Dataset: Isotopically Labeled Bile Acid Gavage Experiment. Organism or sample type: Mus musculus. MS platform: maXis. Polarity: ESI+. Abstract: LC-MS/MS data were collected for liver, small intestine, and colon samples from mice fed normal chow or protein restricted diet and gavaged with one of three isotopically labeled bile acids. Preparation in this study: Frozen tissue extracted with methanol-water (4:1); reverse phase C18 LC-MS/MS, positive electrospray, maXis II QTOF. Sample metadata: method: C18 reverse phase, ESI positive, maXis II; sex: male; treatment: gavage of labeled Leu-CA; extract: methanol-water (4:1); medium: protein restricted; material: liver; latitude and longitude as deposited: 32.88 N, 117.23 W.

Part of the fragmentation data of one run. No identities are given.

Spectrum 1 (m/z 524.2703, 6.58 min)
86.0976 3
104.1075 17
125.0002 6
184.0739 100
185.0764 3
339.2932 3
463.2231 9
504.3441 5
522.3564 20
524.2697 4

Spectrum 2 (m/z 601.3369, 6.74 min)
109.1017 6
132.9892 6
184.0737 100
185.0752 8
285.2833 6
296.1314 6
341.3064 88
342.3068 28
419.2746 28
543.2678 20

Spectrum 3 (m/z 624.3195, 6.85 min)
176.9927 5
265.0085 11
283.0193 26
341.3061 22
342.3094 5
443.2531 22
461.2633 9
540.0054 13
622.0292 100
624.3203 13

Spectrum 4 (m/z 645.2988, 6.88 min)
184.0729 5
216.9899 7
286.9892 49
341.3050 8
342.3116 9
465.2353 100
466.2396 22
526.2938 9
560.3373 5
645.2995 47

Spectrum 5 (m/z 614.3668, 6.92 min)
122.0594 10
140.0714 20
158.0825 29
176.0918 14
220.0393 10
276.0675 7
294.0706 7
341.3062 100
342.3119 18
560.3330 24

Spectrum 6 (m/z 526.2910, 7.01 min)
167.9797 23
184.0740 75
341.3053 46
342.3103 17
354.3018 10
355.3063 6
465.2360 100
466.2395 25
483.2397 6
526.2853 45

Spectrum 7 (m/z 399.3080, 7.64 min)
209.0810 11
239.0906 7
337.2048 5
341.1776 7
379.3180 14
399.3093 100

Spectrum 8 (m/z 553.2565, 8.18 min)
123.0415 8
175.0343 5
209.0808 4
226.9491 6
419.1849 10
553.2567 100

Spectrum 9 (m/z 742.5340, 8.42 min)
184.0754 33
200.9534 12
226.9503 15
313.2775 12
336.9290 13
599.5045 41
600.5074 17
601.5189 100
602.5250 25
603.5266 11

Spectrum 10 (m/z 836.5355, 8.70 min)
86.0970 7
158.9637 6
184.0741 100
185.0769 13
226.9524 18
362.9242 6
651.5280 6
653.4744 9
776.5873 8
834.5874 10

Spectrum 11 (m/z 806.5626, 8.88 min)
146.9814 15
184.0736 100
185.0771 8
621.4856 8
622.4907 4
625.5127 4
745.4769 6
749.5074 4
804.5536 11
806.5632 10

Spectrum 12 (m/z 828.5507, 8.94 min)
146.9819 44
184.0727 39
623.5045 12
645.4857 100
646.4863 44
647.4949 13
769.4757 66
770.4787 31
771.4833 8
828.5485 89

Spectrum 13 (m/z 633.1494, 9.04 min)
90.9753 1
137.0585 1
158.9629 4
184.0735 3
197.0854 1
226.9515 10
287.0070 1
323.1170 1
357.0620 3
633.1498 100

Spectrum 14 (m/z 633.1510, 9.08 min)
158.9642 5
184.0753 10
195.0953 3
226.9514 25
291.9008 4
356.0736 5
362.8573 5
633.1498 100

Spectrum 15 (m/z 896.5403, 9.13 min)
146.9824 22
184.0735 19
226.9525 12
645.4887 37
646.4889 24
769.4761 49
770.4800 28
828.5528 100
829.5519 47
830.5552 19

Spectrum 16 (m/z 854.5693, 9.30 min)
146.9820 45
184.0732 28
649.5329 14
650.5209 12
671.4993 100
672.5054 61
795.4919 69
796.4970 40
797.5009 12
854.5629 88

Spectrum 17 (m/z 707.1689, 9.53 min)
123.0423 2
158.9637 3
174.9522 1
184.0746 13
200.9501 6
226.9517 6
310.9280 2
336.9203 2
643.5270 3
707.1695 100

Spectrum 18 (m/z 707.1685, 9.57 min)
158.9630 6
184.0747 70
200.9529 18
226.9514 19
227.9569 6
237.1078 6
336.9309 5
643.5257 6
643.5546 5
707.1699 100

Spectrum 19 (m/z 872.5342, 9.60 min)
146.9818 23
226.9529 13
599.5026 9
621.4850 36
622.4877 18
745.4770 43
746.4838 23
804.5502 100
805.5526 55
806.5586 18

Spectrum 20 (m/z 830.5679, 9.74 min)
146.9821 63
184.0739 100
226.9504 26
645.4855 45
647.5020 96
648.5018 46
771.4916 78
772.4963 33
828.5482 29
830.5634 93

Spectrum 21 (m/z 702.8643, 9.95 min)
90.9776 14
123.0401 4
158.9638 28
184.0753 11
200.9515 11
209.0793 4
226.9523 100
227.9558 5
294.9379 6
362.9282 16

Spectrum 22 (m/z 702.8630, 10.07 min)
90.9760 5
123.0413 4
158.9642 24
200.9503 4
216.9248 4
226.9520 100
291.9034 3
294.9386 3
362.9252 15
430.9117 8

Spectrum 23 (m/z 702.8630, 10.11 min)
90.9765 8
158.9640 23
184.0747 7
195.0977 4
200.9521 10
216.9246 9
226.9515 100
227.9547 4
294.9370 6
362.9259 20

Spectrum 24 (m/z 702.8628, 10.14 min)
90.9773 9
158.9633 29
184.0752 5
200.9524 7
216.9220 8
226.9511 100
227.9514 5
294.9399 7
362.9258 15
430.9157 6

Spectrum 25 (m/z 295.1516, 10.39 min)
90.9769 100
123.0399 5
158.9636 37
179.0687 17
221.1131 6
226.9473 8
235.0930 6
235.1349 8
237.1075 26
295.1472 7

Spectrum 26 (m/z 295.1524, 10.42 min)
90.9776 100
123.0417 4
158.9648 45
179.0669 12
226.9516 10
235.0924 7
237.1094 14

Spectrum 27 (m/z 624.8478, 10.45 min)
90.9769 6
158.9642 23
200.9535 10
216.9232 28
218.9199 6
226.9526 51
477.9893 8
540.0120 9
622.0298 100
623.0299 23

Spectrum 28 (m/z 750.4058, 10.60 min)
158.9639 2
200.9528 2
216.9225 3
226.9510 8
693.3442 2
709.3790 100
710.3823 46
711.3798 50
712.3820 17
713.3819 3

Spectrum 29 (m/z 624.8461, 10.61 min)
90.9767 11
158.9642 26
200.9533 16
216.9222 37
218.9193 8
226.9515 54
540.0042 6
558.0191 5
622.0276 100
623.0289 18

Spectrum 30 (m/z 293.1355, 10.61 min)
90.9773 100
123.0417 8
158.9649 32
179.0695 6
221.1151 4
226.9604 5
235.0902 10
235.1308 5
237.1090 13
291.1579 4

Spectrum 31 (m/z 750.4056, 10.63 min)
158.9646 2
216.9232 5
226.9520 7
709.3795 100
710.3832 50
711.3806 52
712.3816 20
713.3854 3

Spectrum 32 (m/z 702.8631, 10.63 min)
90.9764 4
158.9635 29
200.9539 5
216.9236 3
226.9515 100
227.9550 5
294.9374 6
362.9251 15
430.9121 6
637.4858 3

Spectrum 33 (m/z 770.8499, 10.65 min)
90.9770 4
158.9647 22
200.9503 5
216.9229 6
226.9515 100
227.9541 3
294.9382 5
362.9276 25
430.9100 11
498.9035 4

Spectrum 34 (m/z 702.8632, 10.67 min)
90.9774 6
123.0416 3
158.9647 20
226.9520 100
227.9558 4
294.9390 5
362.9279 19
430.9133 5
637.4821 9
638.4757 4

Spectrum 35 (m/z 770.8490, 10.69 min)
90.9772 4
158.9645 23
200.9527 7
216.9225 5
226.9520 100
227.9556 5
294.9393 7
362.9265 22
430.9129 12
637.4821 6

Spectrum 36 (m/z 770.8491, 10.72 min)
90.9776 3
158.9640 19
200.9530 5
216.9228 4
226.9514 100
294.9377 5
298.9710 3
362.9270 32
363.9272 3
430.9131 11

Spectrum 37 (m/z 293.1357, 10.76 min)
90.9769 100
158.9627 21
179.0691 12
203.1061 4
226.9493 5
235.0916 6
237.1111 13
291.1207 6
293.1349 7

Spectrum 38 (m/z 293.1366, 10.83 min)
90.9769 100
123.0414 9
158.9645 46
179.0672 11
195.0977 6
226.9528 7
235.0935 6
235.1319 5
237.1087 16

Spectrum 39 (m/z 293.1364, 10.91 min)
90.9770 100
158.9637 28
179.0681 11
195.0959 4
221.1148 3
226.9508 9
235.0923 8
235.1240 3
237.1102 15
293.1402 6

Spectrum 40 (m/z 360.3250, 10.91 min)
90.9769 100
137.0084 4
158.9641 60
176.9757 4
226.9530 23
295.1133 4

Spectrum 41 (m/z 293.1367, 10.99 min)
90.9769 100
123.0441 3
158.9646 38
179.0675 17
226.9530 8
235.0946 9
235.1325 3
237.1102 13
291.1572 3
293.1376 8

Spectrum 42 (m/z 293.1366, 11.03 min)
90.9773 100
137.0568 4
158.9641 32
179.0682 15
226.9502 12
235.0938 16
235.1333 5
237.1154 8
291.1610 4
293.1397 3

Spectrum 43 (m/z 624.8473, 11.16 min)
90.9767 12
158.9637 36
200.9524 15
216.9232 44
218.9209 15
226.9516 86
352.9019 8
540.0037 11
622.0284 100
623.0317 15

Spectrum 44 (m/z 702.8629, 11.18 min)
90.9774 6
158.9645 25
200.9524 2
226.9515 100
227.9538 3
294.9394 5
362.9260 18
430.9116 7

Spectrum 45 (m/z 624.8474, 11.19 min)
90.9762 14
158.9645 43
200.9526 19
216.9227 36
218.9190 16
226.9518 72
352.8963 6
540.0047 15
622.0281 100
623.0277 21

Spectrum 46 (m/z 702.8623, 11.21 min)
90.9783 3
158.9647 27
200.9519 2
226.9520 100
227.9540 5
294.9402 7
362.9256 16
430.9113 5

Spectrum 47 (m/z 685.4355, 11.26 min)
685.4355 100

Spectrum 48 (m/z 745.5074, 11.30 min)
83.0612 20
90.9767 8
158.9655 22
200.9523 100
216.9219 16
226.9515 57
336.9258 57
404.9152 17
430.9196 8
709.3809 10

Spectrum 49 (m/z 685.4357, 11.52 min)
158.9643 3
197.0784 3
200.9526 6
216.9228 5
226.9514 10
313.2740 4
615.4938 86
616.4984 35
617.5080 8
685.4344 100

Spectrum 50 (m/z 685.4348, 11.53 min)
137.0569 3
158.9660 7
181.0828 3
200.9529 4
216.9225 9
226.9518 20
615.4964 78
616.4988 34
617.5054 7
685.4355 100

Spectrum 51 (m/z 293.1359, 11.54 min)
90.9769 100
158.9641 40
179.0693 14
195.1008 3
226.9533 8
235.0921 7
235.1314 4
237.1077 8
291.1573 6
291.1935 3

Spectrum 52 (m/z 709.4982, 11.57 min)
90.9769 5
158.9656 16
200.9523 8
216.9236 5
226.9516 23
437.1899 6
641.5109 100
642.5163 47
643.5132 9
706.4871 13

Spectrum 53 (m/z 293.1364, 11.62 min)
90.9769 100
158.9641 41
179.0696 12
226.9500 7
235.0922 3
237.1073 11
291.1592 4
293.1341 9

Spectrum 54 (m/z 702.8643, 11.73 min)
90.9766 6
158.9647 22
226.9521 100
227.9555 2
294.9382 5
362.9267 16
430.9109 6

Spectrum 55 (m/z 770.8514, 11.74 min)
90.9771 3
158.9647 22
226.9521 100
227.9546 3
294.9389 8
362.9269 24
430.9137 13
498.9016 2

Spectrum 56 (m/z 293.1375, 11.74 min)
90.9773 100
123.0439 6
158.9650 27
179.0682 11
207.1033 3
226.9518 6
235.0956 6
237.1098 10
291.1583 3
293.1347 8

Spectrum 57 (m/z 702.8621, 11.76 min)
90.9773 4
158.9641 20
226.9517 100
227.9555 3
294.9374 4
362.9266 15
430.9128 6

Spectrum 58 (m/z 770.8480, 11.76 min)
90.9774 3
158.9643 15
200.9534 3
226.9518 100
227.9557 4
294.9381 8
362.9258 23
430.9150 14
437.1901 2
498.8962 2

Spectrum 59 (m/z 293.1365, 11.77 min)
90.9768 100
91.9812 3
158.9637 39
179.0690 16
193.0866 3
226.9518 9
235.0940 7
237.1098 13
291.1569 3
293.1399 7

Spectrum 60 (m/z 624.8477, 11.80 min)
90.9776 14
123.0420 9
158.9648 56
200.9533 25
216.9217 43
218.9176 12
226.9515 89
540.0050 15
622.0285 100
623.0345 19

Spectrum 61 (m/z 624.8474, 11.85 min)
90.9780 16
158.9645 32
200.9535 16
216.9221 33
218.9198 14
226.9524 89
352.8962 7
540.0037 17
622.0276 100
623.0277 23

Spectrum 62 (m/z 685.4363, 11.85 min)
90.9764 6
158.9637 12
162.9980 4
197.0792 6
200.9509 6
216.9226 12
226.9514 28
343.2204 5
683.6332 11
685.4355 100

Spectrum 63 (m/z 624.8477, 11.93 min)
90.9764 8
158.9636 32
200.9516 17
216.9230 36
218.9193 10
226.9521 63
336.9255 7
540.0040 6
622.0287 100
623.0295 14

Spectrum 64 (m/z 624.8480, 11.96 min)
90.9800 7
123.0407 7
158.9636 31
200.9534 28
216.9234 42
218.9195 18
226.9520 77
352.8974 11
622.0281 100
623.0334 15

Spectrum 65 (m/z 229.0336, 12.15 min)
90.9771 3
144.9822 6
146.9810 4
162.9928 100
163.9955 6
164.9909 60
165.9938 3
172.9883 39
173.9907 3
174.9865 24

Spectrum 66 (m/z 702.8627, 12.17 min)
90.9766 6
158.9647 24
226.9516 100
227.9549 4
294.9397 5
362.9255 16
430.9136 6

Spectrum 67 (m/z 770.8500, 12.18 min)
90.9765 7
158.9645 20
200.9519 9
226.9516 100
278.8948 7
280.8955 14
282.8908 10
294.9354 5
362.9271 24
430.9115 8
